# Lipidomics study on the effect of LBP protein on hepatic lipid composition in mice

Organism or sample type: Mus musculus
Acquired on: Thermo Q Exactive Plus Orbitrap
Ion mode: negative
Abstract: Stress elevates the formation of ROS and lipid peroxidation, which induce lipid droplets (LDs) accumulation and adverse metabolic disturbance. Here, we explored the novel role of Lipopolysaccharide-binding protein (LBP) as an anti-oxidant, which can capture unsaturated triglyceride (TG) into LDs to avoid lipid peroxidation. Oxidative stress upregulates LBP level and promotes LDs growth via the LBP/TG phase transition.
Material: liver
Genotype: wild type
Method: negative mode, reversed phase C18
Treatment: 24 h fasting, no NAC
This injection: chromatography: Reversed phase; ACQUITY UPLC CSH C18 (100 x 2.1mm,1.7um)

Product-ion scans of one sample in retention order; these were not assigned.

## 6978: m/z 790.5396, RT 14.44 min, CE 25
<mz>140.011 234.999 255.232 283.269 327.231 480.311 505.696 660.440 744.555 790.544</mz>
<intensity>153 126 175 753 999 131 129 113 312 601</intensity>

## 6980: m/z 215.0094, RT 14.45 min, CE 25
<mz>215.009 215.048 215.059 215.127</mz>
<intensity>999 5 9 9</intensity>

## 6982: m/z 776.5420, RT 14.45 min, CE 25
<mz>114.951 126.904 134.050 144.872 301.216 311.853 720.346 732.275</mz>
<intensity>25 999 25 27 100 29 34 29</intensity>

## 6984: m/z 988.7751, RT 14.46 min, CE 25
<mz>110.943 112.984 156.985 196.227 241.011 303.232 409.923 702.543 911.679 988.780</mz>
<intensity>78 91 81 70 73 999 81 134 85 689</intensity>

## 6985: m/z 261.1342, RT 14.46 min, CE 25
<mz>76.995 110.945 110.953 125.096 146.922 187.097 201.809 215.008 261.136</mz>
<intensity>100 98 144 475 137 999 108 173 506</intensity>

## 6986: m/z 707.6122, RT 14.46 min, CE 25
<mz>110.940 144.900 195.074 228.738 304.101 367.910</mz>
<intensity>677 748 570 857 640 999</intensity>

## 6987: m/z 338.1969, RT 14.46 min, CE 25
<mz>78.922 90.803 98.276 151.644 221.155</mz>
<intensity>719 615 808 595 999</intensity>

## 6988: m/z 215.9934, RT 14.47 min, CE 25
<mz>144.008 172.003 215.993</mz>
<intensity>18 6 999</intensity>

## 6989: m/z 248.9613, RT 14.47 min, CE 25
<mz>112.985 154.973</mz>
<intensity>999 316</intensity>

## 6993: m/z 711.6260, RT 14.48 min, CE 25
<mz>141.898 144.012 205.123 271.249 301.226 430.514</mz>
<intensity>884 776 781 677 999 791</intensity>

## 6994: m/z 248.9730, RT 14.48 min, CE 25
<mz>112.985 154.973 248.973</mz>
<intensity>82 28 999</intensity>

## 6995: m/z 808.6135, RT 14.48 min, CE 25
<mz>99.925 100.933 102.986 115.920 116.928 158.975 301.208 301.242 353.082 438.914</mz>
<intensity>29 86 11 999 18 713 26 12 13 13</intensity>

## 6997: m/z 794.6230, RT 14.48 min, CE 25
<mz>144.991 219.066 301.206 303.231 454.722 764.571 779.599 794.623</mz>
<intensity>30 48 23 33 19 110 999 598</intensity>

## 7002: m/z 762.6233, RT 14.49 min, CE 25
<mz>112.985 214.750 255.233 283.243 301.239 302.008 327.233 452.278 622.754</mz>
<intensity>999 17 163 71 31 17 248 50 17</intensity>

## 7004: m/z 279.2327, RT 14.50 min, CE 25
<mz>132.019 279.233</mz>
<intensity>21 999</intensity>

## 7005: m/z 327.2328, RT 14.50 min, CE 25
<mz>75.008 90.937 130.854 182.935 283.244</mz>
<intensity>435 225 212 220 999</intensity>

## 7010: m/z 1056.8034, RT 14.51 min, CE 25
<mz>94.947 110.917 110.942 130.084 283.264 301.224 327.234 602.609 1056.807</mz>
<intensity>114 110 147 131 357 459 638 129 999</intensity>

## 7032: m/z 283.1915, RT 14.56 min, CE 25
<mz>109.915 239.202 265.181 266.759 283.194</mz>
<intensity>87 94 243 86 999</intensity>

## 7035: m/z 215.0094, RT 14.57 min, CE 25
<mz>214.960 215.009 215.048 215.057 215.128</mz>
<intensity>7 999 7 6 11</intensity>

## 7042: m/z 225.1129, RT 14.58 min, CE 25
<mz>148.900 163.887 164.895 181.085 181.123 181.158 192.890 207.102 212.901 225.112</mz>
<intensity>137 242 252 123 283 199 147 309 131 999</intensity>

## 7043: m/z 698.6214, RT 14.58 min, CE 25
<mz>149.154 197.166 301.198 301.239 594.074 652.654</mz>
<intensity>303 280 560 999 297 514</intensity>

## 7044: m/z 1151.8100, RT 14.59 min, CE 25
<mz>158.909 283.264 301.221 354.882 374.084 1023.023 1151.809</mz>
<intensity>251 447 293 247 242 253 999</intensity>

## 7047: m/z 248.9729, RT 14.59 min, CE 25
<mz>112.985 154.973 248.973</mz>
<intensity>100 31 999</intensity>

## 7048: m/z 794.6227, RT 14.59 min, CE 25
<mz>100.977 110.942 219.066 301.236 303.234 764.572 779.431 779.598 779.767 794.622</mz>
<intensity>21 19 40 41 25 93 19 999 29 559</intensity>

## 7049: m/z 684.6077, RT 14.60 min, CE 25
<mz>85.321 131.526 150.365 301.222 328.955</mz>
<intensity>291 360 318 999 344</intensity>

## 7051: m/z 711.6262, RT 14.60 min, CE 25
<mz>110.944 269.225 301.213 544.604 544.976 665.656</mz>
<intensity>429 404 587 316 330 999</intensity>

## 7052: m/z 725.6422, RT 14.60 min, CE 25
<mz>98.273 119.336 150.490 169.301 231.540 301.210 306.905 463.493</mz>
<intensity>202 177 195 205 190 999 197 194</intensity>

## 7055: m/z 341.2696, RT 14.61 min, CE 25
<mz>75.008 89.024 159.935 239.041 279.237 281.087 283.265 297.243 299.103 341.269</mz>
<intensity>999 297 251 551 253 632 459 573 293 368</intensity>

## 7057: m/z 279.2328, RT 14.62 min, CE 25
<mz>156.917 279.233</mz>
<intensity>18 999</intensity>

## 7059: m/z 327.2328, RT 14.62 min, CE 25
<mz>75.007 133.918 204.248 283.242 327.228</mz>
<intensity>208 164 145 746 999</intensity>

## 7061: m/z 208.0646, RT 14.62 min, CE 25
<mz>104.059 159.859 163.985 164.107 176.857 208.064</mz>
<intensity>16 18 28 37 19 999</intensity>

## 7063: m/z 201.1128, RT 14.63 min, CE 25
<mz>112.939 115.919 139.075 139.112 157.086 158.893 158.976 183.066 183.102 201.113</mz>
<intensity>64 57 62 214 116 143 47 44 171 999</intensity>

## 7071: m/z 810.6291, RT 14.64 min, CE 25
<mz>100.933 115.920 152.996 158.975 283.264 301.216 303.233 419.257 437.267 723.496</mz>
<intensity>90 999 159 759 370 75 102 243 122 257</intensity>

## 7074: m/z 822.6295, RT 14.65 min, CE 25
<mz>115.920 158.975 164.108 301.224</mz>
<intensity>999 762 88 310</intensity>

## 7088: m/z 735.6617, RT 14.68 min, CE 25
<mz>84.008 192.902 231.262 274.265 339.420 650.645 664.395</mz>
<intensity>964 628 663 655 610 999 654</intensity>

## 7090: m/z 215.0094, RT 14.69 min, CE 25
<mz>214.961 215.009 215.048 215.058 215.127</mz>
<intensity>6 999 6 9 10</intensity>

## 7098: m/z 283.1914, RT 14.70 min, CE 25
<mz>197.231 200.924 221.157 265.180 283.196</mz>
<intensity>100 90 102 197 999</intensity>

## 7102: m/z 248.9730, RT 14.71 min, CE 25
<mz>112.985 154.973 248.973</mz>
<intensity>73 17 999</intensity>

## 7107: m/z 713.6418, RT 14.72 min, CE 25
<mz>168.061 228.103 301.225 422.703 642.526</mz>
<intensity>705 999 726 453 542</intensity>

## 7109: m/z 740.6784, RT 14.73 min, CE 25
<mz>168.049 206.064 279.233 295.262 301.228 410.397 422.401 516.215 694.675 736.905</mz>
<intensity>58 67 68 67 77 99 69 68 999 66</intensity>

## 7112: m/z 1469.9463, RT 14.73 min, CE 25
<mz>78.958 152.995 253.217 279.232 415.225 433.235 669.447 695.463 743.467 1469.943</mz>
<intensity>251 469 376 999 200 110 172 148 117 483</intensity>

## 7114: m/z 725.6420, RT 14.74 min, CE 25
<mz>219.961 228.886 228.908 301.220 330.736 544.190</mz>
<intensity>493 589 669 999 512 562</intensity>

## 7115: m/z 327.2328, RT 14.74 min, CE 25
<mz>75.008 167.163 168.076 229.193 283.243 301.222</mz>
<intensity>292 198 232 245 999 815</intensity>

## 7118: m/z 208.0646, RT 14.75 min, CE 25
<mz>109.107 159.053 164.108 168.063 208.064</mz>
<intensity>17 16 20 21 999</intensity>

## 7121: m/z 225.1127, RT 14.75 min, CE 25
<mz>114.117 148.899 181.160 207.103 225.113</mz>
<intensity>108 130 158 150 999</intensity>

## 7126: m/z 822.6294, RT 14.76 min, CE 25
<mz>99.925 100.933 115.920 116.928 133.857 158.975 160.892 280.148 301.234 320.103</mz>
<intensity>23 89 999 26 15 698 15 15 48 15</intensity>

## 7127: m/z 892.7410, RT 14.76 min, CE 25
<mz>283.244 301.227 327.233 379.143 555.164 806.467</mz>
<intensity>293 321 999 94 94 107</intensity>

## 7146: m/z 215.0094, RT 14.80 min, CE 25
<mz>214.961 215.009 215.048 215.058 215.128</mz>
<intensity>6 999 6 9 10</intensity>

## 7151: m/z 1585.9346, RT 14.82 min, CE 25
<mz>144.913 228.031 228.053 279.233 301.226 415.225 853.441 901.447 1205.792 1517.948</mz>
<intensity>187 198 162 874 242 200 263 285 164 999</intensity>

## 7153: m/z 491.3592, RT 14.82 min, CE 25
<mz>88.077 144.904 180.958 248.032 301.234 475.574</mz>
<intensity>320 333 361 309 999 353</intensity>

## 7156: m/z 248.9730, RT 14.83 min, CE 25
<mz>112.985 154.973 248.973</mz>
<intensity>67 15 999</intensity>

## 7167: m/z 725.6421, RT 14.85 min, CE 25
<mz>110.945 144.908 212.048 236.864 301.228 554.265</mz>
<intensity>789 935 833 852 999 806</intensity>

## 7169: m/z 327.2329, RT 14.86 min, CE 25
<mz>75.008 107.858 110.940 134.831 148.106 229.194 283.242 301.197 301.238 327.229</mz>
<intensity>195 135 155 136 129 181 606 215 553 999</intensity>

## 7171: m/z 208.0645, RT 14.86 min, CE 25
<mz>90.054 90.102 142.999 164.107 208.064</mz>
<intensity>14 14 16 35 999</intensity>

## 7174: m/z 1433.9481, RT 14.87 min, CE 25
<mz>78.958 152.996 265.218 279.233 301.217 401.210 415.222 681.458 695.475 1433.934</mz>
<intensity>360 628 371 999 959 202 460 338 266 318</intensity>

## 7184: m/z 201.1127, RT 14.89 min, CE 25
<mz>97.028 110.945 115.919 139.075 139.112 157.086 158.892 159.893 183.102 201.113</mz>
<intensity>48 47 62 83 269 121 160 44 183 999</intensity>

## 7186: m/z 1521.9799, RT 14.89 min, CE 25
<mz>78.958 152.995 279.233 280.234 301.206 305.248 362.974 415.226 433.236 1205.443</mz>
<intensity>264 401 999 206 323 286 167 281 197 163</intensity>

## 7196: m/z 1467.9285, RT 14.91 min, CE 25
<mz>144.903 152.995 277.218 279.234 415.226 851.436 853.441 1076.824 1160.472 1467.939</mz>
<intensity>121 261 185 790 196 175 255 148 125 999</intensity>

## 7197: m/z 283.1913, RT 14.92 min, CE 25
<mz>134.955 215.010 239.202 265.180 283.195</mz>
<intensity>94 106 91 236 999</intensity>

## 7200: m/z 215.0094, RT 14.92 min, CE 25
<mz>214.961 215.009 215.048 215.058 215.128</mz>
<intensity>6 999 6 8 10</intensity>
